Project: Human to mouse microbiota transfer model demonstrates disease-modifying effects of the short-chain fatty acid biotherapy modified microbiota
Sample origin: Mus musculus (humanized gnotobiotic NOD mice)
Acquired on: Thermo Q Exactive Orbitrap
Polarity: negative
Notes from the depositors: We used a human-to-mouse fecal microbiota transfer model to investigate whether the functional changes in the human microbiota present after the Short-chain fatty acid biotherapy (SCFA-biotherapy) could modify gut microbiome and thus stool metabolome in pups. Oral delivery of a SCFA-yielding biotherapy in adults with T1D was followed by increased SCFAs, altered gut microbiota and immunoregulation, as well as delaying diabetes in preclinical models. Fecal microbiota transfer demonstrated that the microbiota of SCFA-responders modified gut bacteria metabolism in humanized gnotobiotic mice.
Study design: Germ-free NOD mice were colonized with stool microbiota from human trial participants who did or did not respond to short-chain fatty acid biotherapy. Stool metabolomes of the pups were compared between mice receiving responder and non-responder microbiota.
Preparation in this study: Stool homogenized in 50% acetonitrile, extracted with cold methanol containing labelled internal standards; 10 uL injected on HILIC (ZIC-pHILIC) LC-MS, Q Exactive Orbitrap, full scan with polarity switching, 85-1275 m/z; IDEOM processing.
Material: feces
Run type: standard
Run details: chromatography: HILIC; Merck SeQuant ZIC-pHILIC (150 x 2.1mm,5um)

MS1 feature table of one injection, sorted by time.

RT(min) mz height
27.18 140.0352 3.4e4
27.20 140.9860 1.9e5
27.20 194.9058 1.5e5
27.20 155.9969 1.5e5
27.20 406.9018 1.3e5
27.20 138.9703 1.2e5
27.20 275.9352 1.1e5
27.20 154.0620 1.1e5
27.20 123.9887 1.0e5
27.20 232.9367 1.0e5
27.20 338.8942 9.4e4
27.20 178.9629 9.2e4
27.20 255.8814 8.6e4
27.20 135.0311 8.5e4
27.20 193.0730 8.3e4
27.20 179.0574 8.2e4
27.20 137.0468 7.9e4
27.20 199.0472 7.8e4
27.20 146.0359 7.3e4
27.20 174.9468 6.7e4
27.20 278.9290 6.2e4
27.20 436.8573 6.1e4
27.20 149.0356 5.7e4
27.20 318.8850 5.4e4
27.20 153.0669 5.2e4
27.20 171.0774 4.9e4
27.20 90.0096 4.6e4
27.20 156.0666 3.9e4
27.20 203.0569 3.8e4
27.20 215.7814 3.7e4
27.20 191.0196 3.2e4
27.21 113.0719 2.0e5
27.21 154.9597 1.6e5
27.21 298.9135 1.5e5
27.21 125.0719 1.5e5
27.21 162.9027 1.5e5
27.21 126.0559 1.2e5
27.21 272.8830 1.1e5
27.21 101.0355 1.1e5
27.21 358.8803 9.9e4
27.21 280.9027 9.7e4
27.21 396.8642 6.5e4
27.21 288.0578 5.9e4
27.21 132.0202 4.3e4
27.23 111.0563 2.2e5
27.23 115.0512 1.9e5
27.23 103.0148 1.5e5
27.23 138.9875 1.1e5
27.23 277.9311 1.0e5
27.23 100.0402 9.5e4
27.23 98.0610 7.9e4
27.23 116.0716 6.3e4
27.23 94.0297 6.1e4
27.23 87.0198 4.8e4
27.23 139.0070 4.2e4
27.23 201.0780 3.2e4
27.24 94.9688 1.6e5
27.24 130.0872 8.1e4
27.24 197.9577 8.1e4
27.24 123.9463 5.8e4
27.24 248.0795 4.9e4
27.24 96.0201 4.7e4
27.24 138.0559 4.6e4
27.24 199.9539 4.5e4
27.24 112.0516 4.3e4
27.24 122.0247 4.0e4
27.24 143.0351 3.6e4
27.26 139.0512 1.4e5
27.26 118.0409 9.8e4
27.26 143.0825 7.2e4
27.26 164.0829 5.3e4
27.26 131.0712 5.0e4
27.26 147.0310 3.8e4
27.27 103.0399 2.2e5
27.27 150.0671 2.0e5
27.27 131.0360 1.7e5
27.27 309.1222 7.4e4
27.27 549.2982 5.2e4
27.27 305.0871 4.6e4
27.27 106.0370 4.0e4
27.27 113.0607 3.3e4
27.29 137.0242 2.0e5
27.29 120.0566 1.6e5
27.29 220.9361 9.7e4
27.29 173.0465 6.5e4
27.29 496.3016 6.4e4
27.29 194.9524 6.0e4
27.29 106.0446 4.8e4
27.29 135.0673 3.5e4
27.31 269.2121 1.8e5
27.31 243.1964 7.6e4
27.31 120.0453 4.1e4
27.32 116.9284 2.1e5
27.32 286.2148 5.7e4
27.32 110.0439 5.2e4
27.32 168.0777 4.6e4
27.34 123.0563 1.8e5
27.34 213.0556 1.6e5
27.34 149.0468 1.5e5
27.34 115.0399 1.2e5
27.34 178.0621 1.0e5
27.34 121.0518 9.5e4
27.34 117.0556 7.2e4
27.34 421.1027 6.1e4
27.34 146.0723 4.4e4
27.35 138.0672 1.5e5
27.35 175.0624 1.3e5
27.35 105.0456 1.2e5
27.35 157.0513 1.1e5
27.35 176.9359 1.0e5
27.35 385.2345 8.4e4
27.35 155.0825 8.2e4
27.35 127.0875 8.2e4
27.35 132.8677 7.3e4
27.35 151.0398 6.7e4
27.35 199.1796 6.6e4
27.35 119.0500 5.8e4
27.37 129.0920 1.8e5
27.37 207.1391 1.7e5
27.37 167.8366 1.2e5
27.37 171.8313 8.9e4
27.37 549.3015 7.7e4
27.37 140.0716 7.4e4
27.37 128.0717 6.2e4
27.38 492.8710 1.9e5
27.38 169.8340 1.4e5
27.38 382.2064 1.3e5
27.38 87.0450 1.1e5
27.38 238.1278 1.0e5
27.38 143.0712 8.8e4
27.38 135.0449 7.4e4
27.38 255.2754 6.9e4
27.38 91.0399 6.7e4
27.38 153.1032 5.9e4
27.38 134.0471 5.1e4
27.40 271.2278 2.3e5
27.40 299.2590 2.1e5
27.40 274.1812 2.1e5
27.40 159.0673 2.0e5
27.40 286.1772 1.5e5
27.40 189.0780 1.3e5
27.40 225.1520 1.2e5
27.40 171.0670 1.2e5
27.40 129.0556 1.1e5
27.40 162.0672 1.1e5
27.40 283.2519 1.0e5
27.40 187.0621 7.8e4
27.40 157.0869 7.4e4
27.41 120.9722 2.1e5
27.41 490.8736 1.8e5
27.41 126.9049 1.7e5
27.41 226.1815 1.5e5
27.41 271.1664 1.5e5
27.41 253.1444 1.1e5
27.41 283.2474 9.7e4
27.41 213.9637 7.9e4
27.41 236.1639 7.4e4
27.41 260.1294 7.2e4
27.41 312.0103 6.7e4
27.43 488.8766 1.7e5
27.43 206.1546 1.4e5
27.43 355.1873 1.1e5
27.43 100.9820 8.4e4
27.43 152.0717 7.2e4
27.43 110.9999 5.9e4
27.44 248.9730 7.1e4
27.46 185.1055 1.9e5
27.46 353.2003 1.6e5
27.46 496.3279 1.5e5
27.46 391.2962 1.3e5
27.46 361.2133 1.2e5
27.46 118.0089 1.0e5
27.46 251.1649 7.5e4
27.46 251.1766 7.4e4
27.47 239.0672 2.2e5
27.47 715.4705 1.5e5
27.47 170.1186 1.0e5
27.47 239.1400 1.0e5
27.47 397.2255 9.5e4
27.47 290.1764 8.9e4
27.47 198.1863 8.5e4
27.49 207.1501 2.1e5
27.49 154.0872 1.9e5
27.49 198.0592 1.4e5
27.49 339.1996 1.3e5
27.49 738.5121 1.0e5
27.49 287.1614 1.0e5
27.50 282.2521 1.9e5
27.50 714.4754 1.7e5
27.50 145.1233 1.6e5
27.50 301.2385 1.0e5
27.50 223.1338 1.0e5
27.50 235.1330 1.0e5
27.50 213.1606 9.5e4
27.50 111.0562 8.7e4
27.52 762.4792 2.1e5
27.52 213.1860 1.7e5
27.52 209.1546 1.2e5
27.52 162.9028 1.1e5
27.52 266.1512 9.0e4
